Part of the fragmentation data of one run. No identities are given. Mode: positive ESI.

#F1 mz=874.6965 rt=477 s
m/z 816.676  100, 815.695  5, 184.074  31

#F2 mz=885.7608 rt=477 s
m/z 827.684  100, 184.074  12

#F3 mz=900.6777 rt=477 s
m/z 900.679  100, 897.789  1, 842.655  14, 841.599  4, 840.607  1, 813.682  1, 717.610  1, 184.074  10

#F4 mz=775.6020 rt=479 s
m/z 715.464  22, 634.583  100, 634.535  4, 185.078  7, 184.073  45

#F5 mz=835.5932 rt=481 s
m/z 835.584  12, 776.590  100, 652.597  62, 184.073  10

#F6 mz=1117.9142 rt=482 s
m/z 1117.910  23, 821.161  19, 820.655  100

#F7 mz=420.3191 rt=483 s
m/z 420.320  100, 411.323  11, 411.310  23, 403.231  4, 385.350  15, 385.295  4, 367.336  5, 367.327  4, 343.060  3, 325.058  2, 325.040  4, 288.189  4, 264.284  2, 264.258  5, 250.255  2, 222.022  1, 184.078  4, 180.953  5, 162.947  13, 150.033  5, 149.045  1, 149.025  5, 136.930  3, 119.048  1, 86.098  2, 57.080  2

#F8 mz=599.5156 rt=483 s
m/z 599.510  100, 590.847  1, 564.519  1, 564.491  2, 231.096  2, 195.043  3, 59.063  23

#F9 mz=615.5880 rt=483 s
m/z 598.539  8, 580.528  100, 578.519  6, 342.295  16, 341.296  27, 340.291  23, 339.290  7, 316.283  11, 315.279  24, 314.277  21, 313.274  8

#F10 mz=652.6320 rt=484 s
m/z 652.635  100, 635.387  1, 634.614  14, 617.555  11, 617.528  2, 616.593  1, 576.573  3, 547.486  1, 355.320  11, 355.284  1, 353.256  1, 338.289  1, 337.296  1, 337.275  9, 309.280  1, 266.244  2, 236.239  2, 184.074  1, 121.101  1, 59.063  12

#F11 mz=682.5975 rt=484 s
m/z 682.607  100, 680.408  5, 665.458  28, 665.420  3, 664.638  9, 664.607  4, 663.331  2, 647.564  4, 646.608  9, 609.444  1, 609.398  13, 608.394  2, 553.344  3, 553.329  5, 497.271  3, 496.275  4, 369.365  6, 349.339  1, 280.261  2, 280.250  2, 88.077  33, 70.068  2

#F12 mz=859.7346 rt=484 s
m/z 859.725  25, 801.682  100, 184.073  18

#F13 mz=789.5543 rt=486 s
m/z 789.561  29, 195.037  100, 185.077  8, 184.074  66, 116.969  5

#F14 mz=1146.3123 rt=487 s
m/z 1146.314  100, 1142.637  1, 1111.284  10, 1095.258  1, 952.585  1, 889.241  1, 852.708  2, 849.630  1, 848.647  1, 846.617  1, 835.666  1, 823.656  1, 780.569  1, 551.638  2, 550.625  3, 519.140  2, 503.111  2, 503.095  1, 445.126  7, 429.088  9, 415.048  1, 400.982  1, 371.103  11, 355.071  10, 341.016  2, 297.083  1, 281.052  2, 223.066  1

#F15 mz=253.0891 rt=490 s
m/z 253.091  12, 195.037  100, 134.980  7, 116.969  81, 59.063  46

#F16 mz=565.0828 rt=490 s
m/z 565.084  8, 371.054  100, 329.008  12, 310.995  4, 195.036  25

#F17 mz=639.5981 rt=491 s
m/z 622.553  5, 604.537  100, 340.293  21, 339.290  18

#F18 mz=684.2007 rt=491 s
m/z 684.202  100, 489.058  1, 429.089  28, 400.983  2, 359.034  2, 355.070  12, 341.019  18, 281.055  4, 266.996  2, 221.085  5, 207.033  2, 147.066  2

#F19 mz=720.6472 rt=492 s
m/z 720.643  100, 660.484  13, 621.576  4, 620.609  4, 603.599  15, 603.567  10, 579.529  94, 184.072  11, 100.112  34

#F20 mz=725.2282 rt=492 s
m/z 725.226  100, 666.490  7, 666.468  4, 665.447  3, 665.012  4, 643.547  10, 643.524  22, 621.065  8, 621.036  47, 603.037  24, 603.009  7, 578.512  3, 560.984  4, 476.886  5, 427.013  38, 407.103  2, 341.202  4, 337.038  4, 324.906  3, 195.037  4, 59.064  14

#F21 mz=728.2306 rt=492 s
m/z 710.027  39, 646.535  50, 643.531  12, 643.515  100, 523.472  11, 523.437  11, 437.347  31, 429.091  41, 254.112  24, 171.111  19, 59.063  38

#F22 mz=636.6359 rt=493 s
m/z 636.641  100, 619.575  5, 619.531  12, 618.614  75, 618.569  13, 601.520  89, 600.611  17, 588.619  5, 440.854  4, 339.293  28, 311.285  4, 264.268  24, 252.260  4, 250.256  7, 59.063  21

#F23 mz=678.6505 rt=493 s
m/z 678.651  100, 668.574  4, 620.579  3, 602.592  5, 580.535  22, 580.506  1, 563.543  3, 262.264  2, 184.076  1, 59.062  10

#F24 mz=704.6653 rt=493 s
m/z 704.664  100, 686.593  1, 628.601  5, 589.545  1, 370.344  1, 185.077  2, 184.075  10, 59.062  11

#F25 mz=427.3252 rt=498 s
m/z 427.327  100, 418.840  3, 418.324  26, 416.422  1, 406.323  1, 397.793  2, 295.201  2, 264.270  12, 262.986  3, 240.027  2, 232.996  2, 222.026  4, 217.022  1, 184.075  3, 180.953  1, 162.948  18, 136.934  1, 118.921  2, 104.110  1, 86.096  2

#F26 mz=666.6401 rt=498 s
m/z 666.638  100, 648.621  46, 631.561  18, 630.616  4, 590.584  2, 369.341  15, 337.272  8, 318.305  2, 300.286  2, 282.282  4, 264.271  3, 59.063  3

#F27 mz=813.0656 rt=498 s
m/z 810.618  4, 809.573  5, 794.688  35, 788.675  4, 787.680  8, 787.609  5, 650.633  7, 632.633  18, 618.993  6, 405.290  5, 278.289  4, 264.268  6, 185.078  6, 184.074  100

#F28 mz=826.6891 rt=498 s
m/z 816.707  11, 815.698  100, 778.609  30, 654.613  16, 184.074  30

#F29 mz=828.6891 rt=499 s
m/z 828.683  100, 818.699  1, 817.709  2, 816.701  2, 815.699  2, 810.674  17, 770.597  1, 648.629  6, 632.635  1, 630.616  5, 618.613  1, 264.269  3, 185.076  1, 184.073  16

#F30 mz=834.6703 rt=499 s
m/z 834.667  100, 832.000  1, 831.952  1, 815.697  2, 805.636  1, 805.135  5, 794.581  1, 776.654  4, 775.593  1, 693.614  6, 632.639  5, 615.616  1, 614.622  4, 518.865  1, 484.271  1, 474.368  6, 392.381  1, 361.272  8, 184.074  2

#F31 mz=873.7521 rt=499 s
m/z 873.749  14, 815.696  100, 184.074  18

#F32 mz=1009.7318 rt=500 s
m/z 1009.724  25, 815.699  100, 184.074  13

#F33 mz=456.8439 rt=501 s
m/z 456.850  17, 436.327  4, 427.830  21, 427.327  100, 426.823  15, 418.821  5, 418.324  25, 396.992  66, 314.988  34, 293.005  6, 264.268  10, 232.984  11, 222.017  6, 162.947  14

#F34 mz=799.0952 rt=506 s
m/z 799.102  20, 605.075  32, 587.057  8, 411.047  100, 393.037  4, 217.017  63

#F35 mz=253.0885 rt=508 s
m/z 253.090  12, 195.037  100, 134.980  7, 116.969  78, 59.064  49

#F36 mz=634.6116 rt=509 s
m/z 634.607  59, 616.596  100, 598.574  5, 586.578  5, 280.262  6, 264.265  6, 262.255  35, 250.255  5

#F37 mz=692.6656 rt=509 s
m/z 692.658  100, 675.585  23, 674.644  9, 674.617  11, 657.570  15, 630.621  18, 595.235  3, 577.527  1, 577.503  7, 550.991  4, 498.425  4, 454.418  2, 371.349  3, 369.369  15, 369.358  3, 369.345  2, 339.302  2, 328.942  2, 280.261  3, 263.240  3, 59.064  6

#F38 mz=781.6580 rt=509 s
m/z 781.666  100, 779.055  3, 764.630  2, 764.592  3, 764.510  5, 746.630  7, 722.566  3, 722.502  7, 722.464  4, 721.607  6, 721.576  15, 721.525  8, 721.458  3, 661.508  2, 661.487  2, 630.629  2, 630.601  2, 598.494  3, 598.470  4, 587.523  4, 576.503  2, 405.316  1, 361.279  3, 359.263  2, 306.280  6, 282.280  4, 184.074  4, 59.064  5

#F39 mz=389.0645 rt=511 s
m/z 389.061  7, 371.054  20, 195.036  100, 116.968  27

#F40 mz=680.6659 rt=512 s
m/z 680.665  100, 678.479  1, 663.451  17, 662.649  1, 622.619  1, 621.035  2, 607.391  5, 604.602  4, 603.028  1, 586.591  1, 551.327  4, 495.267  4, 427.011  1, 381.301  1, 369.355  1, 264.269  1, 59.063  16

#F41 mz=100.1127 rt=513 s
m/z 100.115  55, 83.088  82, 55.058  100

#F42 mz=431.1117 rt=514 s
m/z 431.114  12, 237.083  100, 195.036  68, 116.968  16

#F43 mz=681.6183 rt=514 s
m/z 664.458  100, 623.391  4, 622.054  4, 621.035  7, 608.394  31, 607.398  6, 605.605  7, 576.512  5, 552.333  23, 548.480  5, 496.263  18, 495.261  6, 370.348  4, 369.358  5, 59.063  61

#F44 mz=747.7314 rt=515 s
m/z 747.728  15, 648.624  28, 630.614  100, 612.599  7, 370.353  5, 282.281  5, 264.267  22, 262.254  4, 184.075  7

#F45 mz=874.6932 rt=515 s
m/z 871.881  6, 857.749  11, 839.697  4, 825.092  4, 821.510  5, 816.709  32, 815.605  25, 815.581  33, 771.594  5, 749.461  10, 712.680  8, 694.674  13, 691.600  21, 689.671  7, 689.628  13, 680.994  6, 680.661  17, 647.059  5, 603.538  10, 601.518  46, 577.517  37, 576.491  5, 575.502  75, 253.090  100, 195.038  28, 184.073  17, 100.115  11, 59.064  7

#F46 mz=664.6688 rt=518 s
m/z 664.662  100, 662.545  1, 647.521  1, 646.639  20, 645.631  1, 629.542  6, 628.622  2, 628.595  1, 616.608  1, 608.395  2, 588.613  1, 552.324  1, 496.266  1, 495.284  1, 411.039  1, 370.357  1, 369.351  1, 365.301  1, 280.303  1, 279.288  3, 278.284  3, 267.285  1, 59.063  11

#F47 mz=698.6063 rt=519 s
m/z 698.604  59, 663.572  12, 369.353  100, 295.228  4

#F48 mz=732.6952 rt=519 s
m/z 732.705  100, 715.592  4, 715.511  7, 714.601  6, 672.635  6, 647.612  20, 633.630  74, 632.662  8, 632.636  4, 632.617  4, 615.633  20, 615.604  4, 614.633  4, 267.283  15, 266.283  6, 184.073  41, 100.115  3, 59.062  4

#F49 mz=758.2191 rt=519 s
m/z 758.220  100, 755.799  1, 503.106  14, 429.088  10, 415.037  7, 369.126  1, 359.028  1, 355.069  5, 341.019  9, 326.966  2, 299.062  1, 295.102  1, 281.051  17, 266.996  1, 221.085  4, 207.032  1, 184.074  7, 147.065  2

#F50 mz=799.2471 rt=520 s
m/z 799.242  50, 605.073  29, 587.054  9, 411.046  100, 217.018  58, 59.063  5

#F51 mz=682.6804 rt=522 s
m/z 682.675  100, 680.499  1, 665.493  1, 665.454  10, 647.574  2, 647.537  1, 632.643  1, 624.628  3, 619.601  1, 614.642  1, 609.425  1, 609.403  1, 609.382  1, 606.620  2, 606.595  1, 553.344  1, 552.333  1, 497.280  2, 496.258  1, 371.350  1, 369.347  2, 337.271  1, 284.290  1, 59.063  12

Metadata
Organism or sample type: Homo sapiens
Clinical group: healthy control
Method: positive mode QTOF
Material: fasted plasma
Study: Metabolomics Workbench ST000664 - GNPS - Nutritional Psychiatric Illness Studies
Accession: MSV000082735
